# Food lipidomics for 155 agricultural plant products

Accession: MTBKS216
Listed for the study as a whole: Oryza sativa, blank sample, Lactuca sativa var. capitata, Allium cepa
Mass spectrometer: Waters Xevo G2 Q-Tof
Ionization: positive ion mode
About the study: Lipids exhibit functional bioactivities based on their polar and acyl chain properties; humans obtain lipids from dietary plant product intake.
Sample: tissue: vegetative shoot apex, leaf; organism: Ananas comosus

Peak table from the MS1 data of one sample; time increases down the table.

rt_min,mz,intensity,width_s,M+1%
9.17,872.574,1.4e3,12,-
9.17,970.882,9.4e2,3,-
9.17,902.836,8.0e2,2,-
9.17,955.842,6.0e2,4,-
9.17,1021.914,4.5e2,4,-
9.17,864.833,3.8e2,2,-
9.18,1352.355,1.9e3,3,-
9.18,1351.374,1.6e3,6,-
9.18,1355.382,8.0e2,2,-
9.18,777.769,6.4e2,2,-
9.18,852.812,6.3e2,1,-
9.18,764.719,5.2e2,1,-
9.18,686.679,2.1e3,5,-
9.18,1350.346,9.7e2,2,-
9.18,917.832,7.3e2,2,-
9.18,414.432,7.1e2,3,-
9.18,171.148,6.8e2,3,-
9.18,1022.929,5.8e2,2,-
9.18,183.152,4.6e2,3,-
9.18,1393.410,4.3e2,3,-
9.18,279.154,4.1e2,5,-
9.18,1023.919,4.0e2,3,-
9.18,391.283,1.7e3,23,-
9.18,409.382,9.7e2,4,28
9.18,778.732,4.2e2,5,-
9.18,827.575,3.9e2,3,-
9.19,850.775,6.8e2,2,-
9.19,1352.372,1.8e3,1,88
9.19,1353.356,1.1e3,3,-
9.20,170.131,1.0e3,2,-
9.20,1354.342,8.8e2,4,-
9.20,985.829,7.8e2,4,-
9.20,1021.920,7.4e2,1,-
9.20,171.137,4.1e2,1,-
9.20,738.707,2.2e3,5,41
9.20,687.685,1.1e3,5,-
9.20,199.170,4.3e2,4,-
9.21,736.750,7.7e2,3,-
9.21,1009.907,6.1e2,2,-
9.21,719.730,5.3e2,6,45
9.21,780.734,4.5e2,2,-
9.21,279.156,4.4e2,2,-
9.21,338.339,4.3e2,2,-
9.21,687.676,9.2e2,3,-
9.21,931.835,5.2e2,2,-
9.21,778.784,4.9e2,3,-
9.21,125.108,4.5e2,6,-
9.21,932.861,4.4e2,3,-
9.21,958.876,4.1e2,2,-
9.22,716.510,7.5e2,2,-
9.22,383.370,7.1e2,3,-
9.22,917.838,1.4e3,5,26
9.22,1350.373,1.1e3,1,-
9.22,740.729,9.5e2,1,-
9.22,824.784,5.1e2,3,-
9.22,737.761,4.1e2,1,-
9.22,680.612,5.8e2,2,-
9.22,830.767,5.1e2,3,-
9.23,694.656,6.4e2,2,-
9.23,957.862,4.4e2,9,-
9.23,890.825,1.8e3,1,-
9.23,383.358,9.8e2,2,-
9.23,738.719,9.0e2,3,-
9.23,906.865,7.9e2,1,-
9.23,749.774,7.0e2,5,-
9.23,169.135,6.3e2,4,-
9.23,1021.894,6.0e2,2,-
9.23,1022.940,5.4e2,3,61
9.23,919.820,4.0e2,3,-
9.23,741.712,3.9e2,4,-
9.24,916.829,2.0e3,3,-
9.24,1239.088,1.1e3,2,-
9.24,1022.912,7.9e2,1,-
9.24,857.761,4.4e2,3,-
9.24,692.532,4.0e2,4,-
9.24,207.155,3.9e2,2,-
9.24,392.282,3.6e2,3,-
9.24,427.383,6.5e2,3,-
9.24,983.878,5.8e2,3,-
9.24,816.748,4.2e2,1,-
9.24,930.828,3.8e2,2,-
9.24,895.837,3.8e2,2,-
9.25,111.088,7.3e2,2,-
9.25,986.847,7.0e2,6,32
9.25,1281.126,5.2e2,2,-
9.25,918.843,6.4e2,2,-
9.25,681.636,6.0e2,3,-
9.25,958.863,3.9e2,3,-
9.25,830.783,3.8e2,2,-
9.26,895.778,6.4e2,2,-
9.26,139.122,4.3e2,5,-
9.26,1281.081,4.2e2,2,-
9.26,986.811,4.2e2,2,-
9.26,169.131,1.7e3,1,-
9.26,879.836,1.5e3,2,-
9.26,894.822,1.0e3,2,-
9.26,1280.095,9.4e2,4,-
9.26,824.772,6.4e2,2,-
9.26,692.516,5.7e2,2,-
9.26,993.840,5.1e2,3,-
9.26,384.371,4.8e2,5,-
9.26,207.160,4.2e2,2,-
9.26,918.861,9.8e2,2,-
9.26,985.841,9.5e2,1,-
9.26,404.772,5.0e2,1,-
9.26,1258.970,4.0e2,1,-
9.27,1243.011,8.9e2,3,-
9.27,690.501,7.5e2,3,-
9.27,1291.404,5.8e2,3,82
9.27,721.659,4.4e2,3,-
9.27,1351.397,3.7e2,3,-
9.27,1278.079,1.2e3,5,-
9.27,1353.133,4.0e2,2,-
9.28,1279.084,1.7e3,4,54
9.28,1278.062,9.4e2,3,-
9.28,922.845,6.1e2,2,-
9.28,392.286,5.6e2,3,-
9.28,750.768,4.0e2,2,-
9.28,1244.043,3.7e2,3,-
9.28,985.854,7.5e2,2,-
9.28,893.839,5.6e2,3,-
9.28,983.901,4.3e2,3,-
9.29,880.815,2.0e3,5,-
9.29,954.850,1.3e3,5,-
9.29,1242.012,1.2e3,4,-
9.29,1240.058,9.8e2,4,-
9.29,808.535,5.8e2,2,-
9.29,167.037,4.6e2,2,-
9.29,279.156,3.9e2,5,-
9.30,1050.917,6.5e2,1,-
9.30,873.582,4.4e2,2,-
9.30,206.153,4.2e2,3,-
9.30,207.155,3.9e2,3,-
9.30,995.868,3.6e2,2,84
9.30,919.842,1.3e3,7,-
9.30,836.783,5.2e2,2,-
9.30,907.865,4.0e2,2,-
9.30,853.811,1.0e3,3,-
9.30,906.800,6.2e2,1,-
9.31,920.852,1.3e3,3,-
9.31,301.217,5.2e2,5,-
9.31,680.638,4.5e2,1,-
9.31,931.646,4.3e2,2,-
9.31,992.852,6.1e2,5,-
9.32,1021.892,4.3e2,4,-
9.32,1351.315,3.9e2,2,-
9.32,906.846,1.2e3,2,-
9.32,872.589,1.2e3,2,-
9.32,155.119,3.7e2,3,-
9.33,933.638,5.4e2,2,-
9.33,809.550,4.5e2,2,-
9.33,947.875,4.1e2,3,-
9.33,884.794,1.1e3,3,-
9.33,883.788,9.7e2,3,-
9.33,171.154,5.7e2,3,-
9.33,881.809,5.1e2,3,-
9.33,706.652,3.5e2,3,-
9.34,111.092,9.6e2,5,-
9.34,884.808,9.0e2,3,-
9.34,916.844,6.3e2,3,-
9.34,241.201,5.0e2,1,-
9.34,695.656,4.3e2,1,-
9.34,962.894,3.8e2,2,-
9.34,906.836,1.7e3,10,-
9.34,188.958,1.0e3,7,-
9.34,577.502,8.1e2,1,-
9.34,982.889,5.0e2,2,-
9.34,1021.918,4.5e2,5,-
9.34,170.130,1.4e3,12,-
9.34,690.506,8.2e2,6,-
9.34,157.131,7.6e2,2,-
9.34,714.497,6.7e2,4,-
9.34,125.106,6.4e2,5,-
9.34,167.034,4.6e2,6,-
9.34,808.551,4.6e2,3,-
9.34,934.642,3.9e2,3,-
9.34,994.880,3.6e2,4,-
9.35,715.505,7.2e2,1,-
9.35,409.380,6.8e2,2,-
9.35,934.879,6.3e2,3,-
9.35,995.871,5.5e2,2,-
9.35,933.653,5.1e2,2,-
9.35,716.518,7.1e2,4,-
9.35,129.102,5.6e2,6,-
9.36,872.569,1.3e3,4,-
9.36,947.851,5.2e2,1,-
9.36,931.633,4.7e2,3,-
9.36,993.848,3.8e2,2,-
9.36,909.786,5.1e2,2,-
9.36,151.124,3.8e2,6,-
9.37,423.397,7.5e2,4,-
9.37,885.813,6.2e2,2,-
9.37,880.817,6.0e2,3,-
9.37,207.159,4.9e2,8,-
9.37,931.659,3.7e2,4,-
9.37,844.769,1.1e3,2,-
9.37,1238.028,6.5e2,1,-
9.37,907.845,6.0e2,6,-
9.37,721.669,6.0e2,2,-
9.37,818.769,4.5e2,2,-
